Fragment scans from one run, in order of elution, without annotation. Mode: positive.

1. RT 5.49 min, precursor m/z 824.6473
86.095 27
112.074 55
547.443 7
573.427 12
658.508 8
686.510 16
687.506 7
704.518 26
705.523 8
771.594 52
772.599 15
789.604 100
790.608 36
791.606 6

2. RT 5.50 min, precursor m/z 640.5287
86.094 17
95.083 9
107.047 15
112.074 16
135.116 10
199.152 9
372.323 49
388.322 10
509.429 30
510.441 9
537.422 86
538.424 20
622.514 100
623.510 43

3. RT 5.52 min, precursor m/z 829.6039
112.074 1
266.111 1
379.224 2
380.232 1
381.238 2
410.303 7
411.307 3
412.318 4
413.324 1
440.280 4
441.282 1
716.527 2
744.517 1
829.608 100

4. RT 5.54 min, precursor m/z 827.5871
112.077 2
372.331 3
379.228 3
388.327 1
410.306 18
411.311 4
412.289 1
412.324 2
440.282 3
575.442 1
714.508 2
716.528 1
742.502 2
827.599 100

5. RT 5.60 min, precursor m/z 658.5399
84.082 6
86.097 8
112.075 18
121.103 4
124.111 7
149.133 6
152.107 27
153.113 4
205.198 5
206.199 6
372.328 20
388.323 100
389.329 31
390.327 4

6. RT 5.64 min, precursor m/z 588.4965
86.096 10
112.077 6
210.192 4
320.297 100
321.301 13

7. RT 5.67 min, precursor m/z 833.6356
275.202 8
354.242 100
355.246 34
368.257 11
410.305 30
411.307 11
412.318 36
413.320 9
444.313 12
453.313 8
481.343 64
482.341 16
579.415 18
580.422 11

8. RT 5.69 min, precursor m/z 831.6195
275.200 39
354.243 100
355.246 22
368.256 6
410.305 21
412.320 33
413.328 6
442.293 26
453.312 12
467.326 5
481.344 42
482.341 10
579.421 19
831.631 8

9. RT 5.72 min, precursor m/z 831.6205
275.199 46
354.241 100
355.247 19
368.261 12
410.308 26
411.307 13
412.319 46
442.293 40
444.313 16
453.312 15
481.341 59
482.341 15
579.412 23
831.626 15

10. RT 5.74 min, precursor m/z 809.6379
86.095 12
112.076 21
127.098 8
152.107 8
169.109 45
170.113 7
192.143 9
332.258 26
346.275 7
372.326 100
373.332 18
388.321 21
438.322 17
809.639 12

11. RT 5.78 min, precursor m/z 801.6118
164.068 3
315.191 16
316.196 3
317.209 5
318.211 1
411.302 1
412.280 14
413.284 3
413.324 2
414.311 1
428.277 2
430.289 2
431.302 1
801.608 100

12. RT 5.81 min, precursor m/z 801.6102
160.090 1
164.065 1
290.219 1
315.191 14
316.196 3
317.210 3
343.189 1
412.279 22
413.285 4
414.297 1
428.273 4
429.285 1
431.290 1
801.609 100

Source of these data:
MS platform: Maxis II HD Bruker q-TOF
Study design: A spectral library of natural product standards from the NIH NGC collection, analysed by untargeted LC-MS/MS in positive ionization mode. Each run is a pooled well of pure compounds from a 96-well plate, so there are no experimental groups to compare.
Run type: standard
Material: (2S)-4-hydroxy-2-(2-hydroxypropan-2-yl)-7-methyl-2,3-dihydrofuro[3,2-g]chromen-5-one
Title: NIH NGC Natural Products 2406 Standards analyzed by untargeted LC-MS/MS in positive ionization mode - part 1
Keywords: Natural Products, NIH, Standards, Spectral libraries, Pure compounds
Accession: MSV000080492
